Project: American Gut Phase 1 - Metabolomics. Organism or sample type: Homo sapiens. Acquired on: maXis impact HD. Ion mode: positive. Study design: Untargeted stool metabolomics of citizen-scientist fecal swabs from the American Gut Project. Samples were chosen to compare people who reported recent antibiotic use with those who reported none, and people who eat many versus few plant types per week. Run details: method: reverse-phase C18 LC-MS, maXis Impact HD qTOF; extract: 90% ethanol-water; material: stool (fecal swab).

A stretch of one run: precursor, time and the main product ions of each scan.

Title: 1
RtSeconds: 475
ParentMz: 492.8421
peaks:
  - [85.0981, 12]
  - [89.0591, 17]
  - [98.9821, 11]
  - [109.0989, 16]
  - [115.1079, 11]
  - [121.0997, 11]
  - [144.0768, 10]
  - [157.1173, 9]
  - [189.0749, 16]
  - [221.1443, 14]
  - [225.8635, 12]
  - [267.2687, 12]
  - [311.2948, 100]
  - [312.3021, 15]
  - [321.7306, 16]
  - [325.2501, 9]
  - [337.2638, 11]
  - [343.2426, 9]
  - [353.2212, 9]
  - [401.9662, 12]
  - [403.8239, 12]
  - [413.3234, 11]
  - [433.3320, 11]
  - [474.3992, 13]
  - [488.9347, 9]
  - [489.8157, 10]
  - [490.3819, 12]

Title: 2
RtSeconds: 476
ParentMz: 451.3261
peaks:
  - [89.0550, 11]
  - [95.0832, 9]
  - [109.1039, 7]
  - [133.0836, 14]
  - [138.1350, 6]
  - [147.1168, 6]
  - [150.9997, 7]
  - [151.0569, 5]
  - [154.0751, 7]
  - [155.0995, 9]
  - [183.1713, 9]
  - [187.0375, 8]
  - [204.9965, 7]
  - [218.9565, 6]
  - [221.1234, 6]
  - [257.1299, 8]
  - [281.2692, 9]
  - [283.1697, 6]
  - [301.1034, 9]
  - [311.2904, 100]
  - [312.2865, 9]
  - [333.2929, 6]
  - [359.1547, 8]
  - [394.3196, 5]
  - [400.3535, 9]

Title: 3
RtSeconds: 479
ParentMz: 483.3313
peaks:
  - [165.0912, 14]
  - [167.9805, 24]
  - [239.1479, 23]
  - [261.1649, 18]
  - [282.2758, 25]
  - [311.2952, 38]
  - [312.3029, 20]
  - [341.1190, 17]
  - [365.7680, 17]
  - [402.2924, 17]
  - [480.4504, 17]
  - [480.5480, 100]
  - [481.3599, 22]
  - [481.5491, 51]

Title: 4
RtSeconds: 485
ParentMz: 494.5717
peaks:
  - [83.0860, 2]
  - [89.0550, 2]
  - [98.9805, 3]
  - [133.0836, 2]
  - [199.1622, 3]
  - [242.2866, 3]
  - [298.2510, 2]
  - [311.2986, 3]
  - [312.2924, 2]
  - [326.2011, 2]
  - [368.7962, 2]
  - [369.8077, 2]
  - [404.2636, 2]
  - [451.3365, 2]
  - [491.3489, 1]
  - [492.2251, 1]
  - [492.5452, 5]
  - [494.5654, 100]

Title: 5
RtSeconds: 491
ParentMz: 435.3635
peaks:
  - [83.0082, 3]
  - [85.1029, 2]
  - [89.0617, 5]
  - [98.9830, 100]
  - [116.9910, 3]
  - [167.9835, 3]
  - [181.9791, 2]
  - [182.9522, 4]
  - [189.0724, 2]
  - [261.1427, 3]
  - [267.1732, 10]
  - [267.3367, 3]
  - [268.1770, 4]
  - [275.0807, 2]
  - [311.2927, 34]
  - [312.2985, 13]
  - [417.3434, 2]
  - [433.1923, 3]
  - [433.2998, 8]

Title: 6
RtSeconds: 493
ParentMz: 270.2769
peaks:
  - [99.1139, 8]
  - [137.0692, 8]
  - [161.9405, 5]
  - [210.2109, 8]
  - [251.1922, 7]
  - [253.1829, 12]
  - [266.8105, 5]
  - [270.2782, 100]

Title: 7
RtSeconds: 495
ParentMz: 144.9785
peaks:
  - [87.0434, 3]
  - [103.9557, 4]
  - [121.9647, 100]
  - [122.9705, 3]
  - [131.9603, 52]
  - [144.9811, 34]

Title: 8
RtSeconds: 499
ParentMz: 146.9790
peaks:
  - [122.9678, 4]
  - [123.9641, 100]
  - [131.9606, 4]
  - [133.9586, 37]
  - [146.9793, 10]

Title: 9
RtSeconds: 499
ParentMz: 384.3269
peaks:
  - [89.0567, 7]
  - [97.0975, 4]
  - [107.0837, 8]
  - [113.0744, 6]
  - [159.9715, 7]
  - [183.0795, 5]
  - [331.2456, 5]
  - [338.3387, 18]
  - [381.2280, 4]
  - [382.2991, 5]
  - [382.3341, 6]
  - [384.3320, 100]

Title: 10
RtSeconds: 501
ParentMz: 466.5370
peaks:
  - [121.0989, 1]
  - [126.0212, 1]
  - [134.0934, 1]
  - [179.1822, 1]
  - [197.1347, 1]
  - [214.2483, 1]
  - [226.0491, 1]
  - [242.2516, 1]
  - [242.2856, 2]
  - [264.9235, 2]
  - [270.3218, 2]
  - [298.0692, 1]
  - [361.1846, 1]
  - [371.0228, 1]
  - [379.2568, 2]
  - [411.3635, 1]
  - [421.3585, 2]
  - [428.7953, 1]
  - [432.2386, 2]
  - [464.3931, 1]
  - [466.5334, 100]

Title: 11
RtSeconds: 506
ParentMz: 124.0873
peaks:
  - [83.0587, 4]
  - [124.0853, 100]

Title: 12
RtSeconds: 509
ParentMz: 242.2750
peaks:
  - [85.1014, 100]
  - [118.0759, 34]
  - [135.1088, 35]
  - [152.9721, 18]
  - [199.2213, 22]
  - [230.8748, 14]

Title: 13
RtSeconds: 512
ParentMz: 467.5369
peaks:
  - [83.0837, 2]
  - [89.0582, 3]
  - [100.9413, 2]
  - [121.1033, 4]
  - [170.9975, 2]
  - [178.0453, 3]
  - [195.0945, 2]
  - [242.2817, 6]
  - [265.0160, 2]
  - [271.3203, 2]
  - [283.1637, 2]
  - [327.8134, 2]
  - [376.9374, 3]
  - [407.2463, 2]
  - [408.2359, 3]
  - [437.1475, 2]
  - [446.9383, 2]
  - [448.4047, 2]
  - [453.3505, 2]
  - [465.5152, 3]
  - [467.5418, 100]

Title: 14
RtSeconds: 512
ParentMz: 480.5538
peaks:
  - [87.0450, 13]
  - [121.1001, 4]
  - [167.0513, 4]
  - [189.0578, 6]
  - [219.1740, 4]
  - [233.1740, 5]
  - [242.2199, 6]
  - [358.7857, 4]
  - [376.8541, 5]
  - [422.2847, 5]
  - [480.5499, 100]

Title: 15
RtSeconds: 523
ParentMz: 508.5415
peaks:
  - [87.0608, 5]
  - [133.0841, 11]
  - [183.1582, 8]
  - [227.2054, 6]
  - [235.1328, 7]
  - [245.0258, 4]
  - [256.2637, 9]
  - [281.0402, 6]
  - [283.1725, 6]
  - [283.2569, 6]
  - [284.3013, 6]
  - [284.3365, 5]
  - [303.1427, 8]
  - [338.3484, 7]
  - [371.1643, 12]
  - [387.7863, 8]
  - [481.8289, 7]
  - [495.3850, 5]
  - [505.3350, 5]
  - [506.3416, 7]
  - [506.5633, 8]
  - [508.5483, 100]

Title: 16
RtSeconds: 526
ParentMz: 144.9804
peaks:
  - [121.9649, 100]
  - [131.9610, 37]
  - [144.9805, 26]

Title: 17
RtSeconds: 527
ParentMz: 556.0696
peaks:
  - [81.0290, 16]
  - [99.0643, 10]
  - [99.0768, 12]
  - [108.0843, 23]
  - [115.0719, 14]
  - [117.0906, 100]
  - [118.0918, 17]
  - [124.0853, 11]
  - [137.1043, 12]
  - [145.0951, 11]
  - [157.1170, 13]
  - [175.1321, 16]
  - [186.1056, 12]
  - [186.1279, 23]
  - [196.1392, 11]
  - [215.1441, 36]
  - [221.1485, 16]
  - [233.1767, 37]
  - [243.1543, 10]
  - [244.1675, 57]
  - [258.2415, 10]
  - [282.2825, 10]
  - [291.2259, 10]
  - [349.2404, 12]
  - [349.7838, 11]
  - [385.7418, 12]
  - [391.2487, 10]
  - [455.3154, 14]
  - [476.2155, 10]
  - [545.3673, 16]
  - [552.7150, 12]
  - [553.3320, 30]
  - [553.4075, 26]
  - [553.8480, 28]
  - [554.4313, 30]
  - [554.5137, 10]

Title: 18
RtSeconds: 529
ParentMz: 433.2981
peaks:
  - [85.0976, 2]
  - [98.9603, 3]
  - [98.9828, 100]
  - [100.9856, 2]
  - [116.9964, 8]
  - [151.0721, 2]
  - [164.9857, 5]
  - [175.0796, 2]
  - [179.0035, 12]
  - [180.0105, 2]
  - [194.9946, 8]
  - [195.1026, 2]
  - [196.9918, 6]
  - [197.0091, 6]
  - [198.9911, 2]
  - [200.9929, 2]
  - [213.0042, 4]
  - [214.9842, 3]
  - [227.0648, 2]
  - [229.0048, 4]
  - [267.1669, 4]
  - [281.0960, 3]
  - [283.1017, 2]
  - [305.2309, 2]
  - [350.2220, 2]
  - [431.3584, 8]
  - [433.3006, 30]

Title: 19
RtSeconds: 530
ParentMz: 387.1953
peaks:
  - [205.0917, 8]
  - [283.1848, 5]
  - [317.1305, 5]
  - [339.3438, 9]
  - [341.1962, 18]
  - [385.2534, 19]
  - [385.2847, 14]
  - [385.3142, 8]
  - [387.2007, 100]

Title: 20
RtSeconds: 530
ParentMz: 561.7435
peaks:
  - [81.0318, 40]
  - [84.0442, 13]
  - [85.0643, 7]
  - [115.0743, 8]
  - [117.0893, 27]
  - [140.0405, 8]
  - [156.9972, 8]
  - [157.1219, 11]
  - [175.1331, 29]
  - [186.1287, 16]
  - [190.9030, 11]
  - [214.1410, 8]
  - [233.1717, 12]
  - [264.2789, 9]
  - [273.1854, 16]
  - [281.3101, 10]
  - [282.2810, 11]
  - [291.2345, 19]
  - [299.2962, 13]
  - [301.1936, 8]
  - [310.3107, 16]
  - [339.2501, 8]
  - [377.0779, 8]
  - [382.2903, 8]
  - [409.2384, 7]
  - [422.2972, 8]
  - [447.3091, 7]
  - [496.8375, 8]
  - [516.3199, 14]
  - [523.8771, 8]
  - [531.3235, 9]
  - [545.3640, 8]
  - [554.3818, 8]
  - [559.1193, 9]
  - [559.3829, 100]
  - [559.4614, 9]

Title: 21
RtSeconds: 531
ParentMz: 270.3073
peaks:
  - [132.0611, 79]
  - [144.0786, 66]
  - [155.1100, 89]
  - [211.1351, 84]
  - [268.2601, 100]

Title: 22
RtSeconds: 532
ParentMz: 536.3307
peaks:
  - [88.0468, 7]
  - [117.0893, 10]
  - [137.1307, 7]
  - [155.9271, 5]
  - [174.9142, 6]
  - [181.8968, 6]
  - [195.7904, 10]
  - [204.1639, 9]
  - [225.0391, 5]
  - [253.0448, 7]
  - [254.2524, 9]
  - [257.2514, 9]
  - [265.0218, 5]
  - [266.9991, 6]
  - [273.7917, 7]
  - [280.7988, 9]
  - [281.2953, 13]
  - [282.2786, 100]
  - [283.2783, 22]
  - [284.2778, 6]
  - [291.1893, 9]
  - [299.2621, 8]
  - [299.3070, 21]
  - [310.3100, 8]
  - [365.1650, 19]
  - [366.0075, 5]
  - [371.1347, 6]
  - [371.1660, 6]
  - [372.1395, 5]
  - [421.2311, 18]
  - [477.2942, 13]
  - [478.2740, 7]
  - [533.0713, 8]
  - [533.3542, 10]
  - [534.3208, 10]
  - [534.5814, 6]

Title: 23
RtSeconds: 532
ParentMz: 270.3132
peaks:
  - [156.0043, 7]
  - [253.1285, 6]
  - [270.3155, 100]

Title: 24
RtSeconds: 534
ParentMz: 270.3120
peaks:
  - [84.0888, 7]
  - [85.1000, 6]
  - [87.1023, 8]
  - [141.1644, 8]
  - [147.1137, 5]
  - [148.0855, 10]
  - [155.9984, 5]
  - [169.0401, 5]
  - [190.0025, 6]
  - [194.1576, 4]
  - [211.0718, 8]
  - [230.1407, 7]
  - [255.8805, 11]
  - [268.2337, 9]
  - [270.3134, 100]

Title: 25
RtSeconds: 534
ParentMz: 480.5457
peaks:
  - [87.0431, 7]
  - [98.9851, 11]
  - [136.1218, 7]
  - [137.1334, 3]
  - [190.9953, 3]
  - [253.0424, 5]
  - [310.1105, 3]
  - [358.8813, 2]
  - [365.1778, 6]
  - [366.1823, 4]
  - [397.3805, 3]
  - [461.1695, 4]
  - [472.1945, 6]
  - [477.1741, 2]
  - [478.4964, 4]
  - [480.5452, 100]

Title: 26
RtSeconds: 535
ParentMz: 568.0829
peaks:
  - [99.1070, 7]
  - [117.0909, 18]
  - [118.0880, 14]
  - [121.0646, 8]
  - [124.0918, 10]
  - [157.1201, 16]
  - [175.1355, 16]
  - [183.9379, 8]
  - [232.1765, 11]
  - [251.1805, 6]
  - [267.1749, 6]
  - [281.2978, 8]
  - [282.2780, 70]
  - [283.2423, 10]
  - [283.2780, 17]
  - [299.2979, 7]
  - [302.2099, 11]
  - [309.2235, 9]
  - [309.3270, 7]
  - [310.3118, 100]
  - [311.3135, 28]
  - [324.3258, 7]
  - [327.2919, 7]
  - [328.3343, 7]
  - [329.3530, 10]
  - [368.2871, 7]
  - [509.1915, 10]
  - [529.4910, 7]
  - [547.5671, 8]
  - [565.3671, 9]
  - [565.4830, 6]
  - [565.5728, 35]
  - [566.3735, 7]
  - [566.5746, 13]

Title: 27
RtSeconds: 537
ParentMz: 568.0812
peaks:
  - [99.0822, 21]
  - [101.0923, 17]
  - [108.0858, 7]
  - [117.0889, 62]
  - [135.0948, 7]
  - [137.1107, 15]
  - [164.8759, 7]
  - [175.1304, 12]
  - [176.1372, 10]
  - [177.1318, 7]
  - [203.1315, 7]
  - [215.1393, 11]
  - [221.1391, 8]
  - [233.1685, 16]
  - [234.1807, 7]
  - [246.1679, 8]
  - [267.9975, 7]
  - [271.2314, 7]
  - [281.2897, 7]
  - [282.2758, 75]
  - [283.2804, 17]
  - [284.2845, 7]
  - [292.2240, 10]
  - [293.2029, 7]
  - [299.3024, 11]
  - [309.3195, 8]
  - [310.2581, 7]
  - [310.3081, 100]
  - [311.3124, 18]
  - [327.3579, 7]
  - [412.9011, 13]
  - [466.3045, 11]
  - [537.1634, 7]
  - [565.5666, 95]
  - [566.1364, 7]
  - [566.5753, 21]

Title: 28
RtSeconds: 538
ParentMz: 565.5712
peaks:
  - [87.0789, 10]
  - [99.0802, 13]
  - [142.1234, 6]
  - [157.1031, 6]
  - [175.1295, 26]
  - [184.8857, 6]
  - [247.1635, 8]
  - [264.9798, 5]
  - [281.2999, 16]
  - [282.2813, 95]
  - [283.2592, 5]
  - [283.2926, 10]
  - [295.0095, 6]
  - [299.3049, 9]
  - [309.3242, 22]
  - [310.3128, 100]
  - [311.3156, 39]
  - [312.3076, 6]
  - [327.3368, 39]
  - [364.1670, 7]
  - [396.9044, 8]
  - [399.1825, 5]
  - [407.3095, 8]
  - [430.2929, 8]
  - [439.7850, 8]
  - [472.7265, 5]
  - [517.4515, 7]
  - [518.4385, 5]
  - [522.5254, 7]
  - [547.3703, 8]
  - [562.3508, 10]
  - [562.9075, 7]
  - [563.2722, 6]
  - [563.4107, 17]
  - [563.5346, 7]
  - [565.5699, 70]

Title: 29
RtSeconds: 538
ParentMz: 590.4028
peaks:
  - [98.9848, 7]
  - [101.0954, 9]
  - [115.1126, 10]
  - [117.0925, 21]
  - [175.1339, 14]
  - [206.0184, 11]
  - [213.1452, 8]
  - [215.1411, 11]
  - [229.9295, 10]
  - [247.8216, 12]
  - [251.1985, 9]
  - [268.2877, 8]
  - [302.2013, 11]
  - [302.8215, 10]
  - [309.3238, 10]
  - [310.3066, 48]
  - [348.2573, 12]
  - [352.2313, 18]
  - [363.9135, 11]
  - [384.7321, 9]
  - [399.1437, 10]
  - [425.1976, 10]
  - [436.8118, 8]
  - [531.2756, 15]
  - [545.5566, 11]
  - [587.3289, 12]
  - [587.3753, 19]
  - [587.4118, 17]
  - [587.4763, 8]
  - [587.5366, 11]
  - [587.5970, 9]
  - [588.3143, 20]
  - [588.3939, 12]
  - [588.5532, 23]
  - [588.8860, 13]
  - [590.3940, 100]

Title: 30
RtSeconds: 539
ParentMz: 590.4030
peaks:
  - [81.0279, 11]
  - [109.0981, 11]
  - [117.0893, 30]
  - [133.0995, 9]
  - [176.9740, 11]
  - [181.9505, 11]
  - [188.1397, 12]
  - [189.1310, 9]
  - [190.8971, 16]
  - [193.7696, 11]
  - [215.9766, 10]
  - [227.2027, 9]
  - [233.1833, 11]
  - [234.1800, 18]
  - [249.9751, 8]
  - [255.1516, 9]
  - [271.0840, 11]
  - [273.1837, 22]
  - [302.2049, 13]
  - [303.0455, 10]
  - [309.3229, 13]
  - [310.3052, 26]
  - [311.3298, 9]
  - [331.2121, 9]
  - [352.2505, 11]
  - [371.2256, 9]
  - [380.2206, 11]
  - [457.8108, 9]
  - [471.3264, 11]
  - [505.3256, 10]
  - [545.3606, 9]
  - [584.3920, 12]
  - [587.5512, 33]
  - [588.3893, 40]
  - [588.5508, 41]
  - [590.4033, 100]
